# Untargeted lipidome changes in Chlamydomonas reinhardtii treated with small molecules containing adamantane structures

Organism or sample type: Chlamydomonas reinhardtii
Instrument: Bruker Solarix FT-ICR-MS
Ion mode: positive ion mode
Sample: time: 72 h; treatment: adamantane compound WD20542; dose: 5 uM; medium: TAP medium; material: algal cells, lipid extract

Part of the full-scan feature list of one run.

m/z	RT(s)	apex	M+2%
733.547	1591	1.5e7	-
183.912	1591	1.1e7	-
1469.893	1591	1.1e7	-
183.903	1591	9.0e6	-
734.547	1592	6.1e9	3
367.288	1592	5.2e8	-
367.305	1592	2.9e8	-
244.877	1592	2.1e8	-
367.321	1592	2.1e8	-
244.869	1592	1.5e8	-
244.862	1592	7.4e7	-
244.884	1592	6.3e7	-
183.657	1592	4.7e7	-
183.660	1592	3.3e7	-
183.652	1592	2.1e7	-
183.664	1592	1.7e7	-
793.618	1592	2.5e7	-
756.542	1592	8.4e6	-
792.594	1593	3.6e7	-
737.570	1593	2.0e7	-
183.648	1595	2.0e7	-
734.288	1595	1.6e7	-
367.337	1596	2.7e7	-
367.758	1596	2.0e7	-
735.465	1598	1.9e7	-
183.907	1598	1.6e7	-
866.684	1598	1.3e7	-
367.784	1598	4.2e7	-
735.353	1598	2.5e7	-
367.768	1598	1.9e7	-
367.328	1599	1.8e7	-
183.899	1599	1.1e7	-
735.512	1600	1.4e8	-
734.725	1600	9.6e6	-
734.390	1600	6.4e7	-
245.194	1600	2.1e7	-
367.250	1600	1.1e7	-
734.521	1601	4.8e8	-
244.866	1601	2.4e7	-
868.669	1601	8.6e6	-
367.315	1602	3.7e7	-
244.881	1602	2.0e7	-
245.182	1603	9.7e6	-
734.585	1604	2.6e8	-
735.642	1604	2.9e7	-
735.698	1604	1.4e7	-
737.535	1604	1.1e7	-
767.600	1605	1.3e7	-
766.460	1605	8.4e6	-
183.659	1606	2.3e7	-
928.574	1606	9.2e6	-
766.606	1608	2.9e7	20
735.675	1608	1.2e7	-
760.536	1608	9.7e7	-
367.293	1609	4.4e7	-
766.576	1609	2.0e7	16
183.662	1609	1.1e7	-
760.569	1610	7.6e7	-
762.576	1610	1.2e7	-
735.335	1610	1.0e7	-
244.848	1611	1.5e7	-
244.880	1612	4.3e7	-
367.327	1612	2.6e7	-
183.650	1612	1.8e7	-
183.657	1612	1.7e7	-
380.289	1612	1.4e7	-
762.540	1612	1.1e7	-
367.311	1613	8.5e7	-
244.877	1613	3.0e7	-
183.646	1613	2.8e7	-
760.596	1613	2.8e7	-
244.855	1613	2.6e7	-
244.848	1613	2.0e7	-
244.871	1614	6.6e7	-
792.565	1614	2.2e7	-
367.248	1614	1.3e7	-
183.642	1614	1.3e7	-
734.688	1614	9.5e6	-
183.652	1614	2.0e7	-
894.647	1614	1.7e7	-
868.638	1615	3.2e7	-
868.689	1616	3.4e7	-
894.704	1616	2.0e7	-
760.480	1616	2.0e7	-
736.588	1616	2.0e7	-
734.553	1618	4.2e8	-
868.570	1618	1.3e7	-
367.789	1619	1.3e7	-
244.869	1620	1.5e7	-
868.708	1620	3.2e7	-
894.727	1620	1.8e7	-
842.628	1620	8.6e6	-
734.579	1622	1.1e8	-
842.679	1622	1.1e7	-
895.731	1622	1.1e7	-
244.860	1623	9.2e6	-
734.403	1625	1.1e7	-
367.287	1632	1.5e7	-
844.717	1632	9.0e6	-
870.703	1632	3.3e7	-
870.647	1634	2.9e7	-
870.585	1635	1.9e7	-
870.734	1636	3.3e7	-
896.656	1636	1.8e7	-
871.650	1636	1.8e7	-
435.337	1636	1.1e7	-
896.742	1636	2.2e7	-
896.590	1636	1.0e7	-
783.707	1644	2.5e7	-
737.543	1644	9.7e6	-
898.673	1649	1.3e7	-
898.757	1649	1.3e7	-
760.568	1649	9.5e6	-
846.656	1651	1.3e7	-
782.492	1651	9.3e6	-
734.553	1651	2.8e7	-
846.724	1651	1.6e7	-
735.524	1651	9.1e6	-
872.746	1653	6.3e7	26
872.600	1653	2.8e7	-
436.345	1653	1.8e7	-
436.362	1653	9.6e6	-
872.666	1653	5.6e7	-
872.541	1653	1.1e7	-
1637.390	1654	1.1e7	-
784.688	1655	2.9e7	-
850.756	1656	8.8e6	-
1547.148	1657	1.5e7	-
782.531	1657	3.4e7	-
782.709	1658	9.9e7	15
391.330	1658	5.8e7	-
782.587	1658	5.6e7	17
898.737	1658	9.6e6	-
782.681	1659	1.8e8	-
1547.340	1659	7.5e7	59
1546.876	1659	1.6e7	61
1549.152	1659	1.0e7	-
782.642	1660	1.5e8	15
391.344	1660	1.9e7	-
710.551	1660	1.8e7	-
391.352	1661	2.5e7	-
783.685	1661	8.9e7	-
391.831	1661	3.7e7	-
783.535	1662	2.1e7	6
711.585	1667	1.2e7	-
355.270	1668	1.3e7	-
874.612	1668	9.3e6	-
381.783	1668	9.0e6	-
874.734	1669	2.8e7	-
710.480	1669	1.8e7	12
710.581	1669	2.8e7	-
762.494	1669	2.5e7	15
874.681	1669	2.3e7	-
368.326	1669	2.0e7	-
782.645	1670	2.7e7	-
381.282	1670	1.9e7	-
763.616	1670	1.7e7	-
848.676	1670	1.1e7	-
710.529	1671	7.1e7	11
848.721	1671	1.5e7	-
355.283	1671	1.1e7	-
710.555	1672	4.8e7	-
184.146	1672	1.2e7	-
245.542	1673	6.3e7	-
762.551	1673	1.1e8	11
245.537	1673	8.0e7	-
184.150	1673	2.6e7	-
184.157	1673	2.2e7	-
710.431	1673	2.0e7	11
381.296	1673	1.7e7	-
184.146	1674	1.2e7	-
736.662	1675	3.0e7	-
184.150	1675	2.2e7	-
245.552	1677	4.2e7	-
368.338	1677	2.4e7	-
1446.134	1677	1.4e7	49
184.162	1677	1.8e7	-
245.557	1677	9.3e6	-
738.493	1678	1.2e7	-
762.583	1679	8.3e7	16
738.576	1679	4.6e7	-
762.439	1679	3.2e7	-
368.812	1679	2.0e7	-
736.581	1680	2.4e8	-
737.405	1680	1.7e7	-
1498.152	1681	1.4e7	-
738.440	1681	1.6e7	-
368.332	1681	1.1e7	-
737.547	1682	3.8e8	-
368.828	1683	1.3e7	-
1471.722	1683	9.2e6	-
736.553	1683	3.3e9	-
368.308	1683	1.7e8	-
245.546	1683	1.2e8	-
1472.144	1683	5.0e7	45
368.300	1683	4.3e7	-
368.315	1683	2.5e7	-
245.549	1683	2.1e7	-
368.323	1684	1.2e8	-
184.158	1684	2.9e7	-
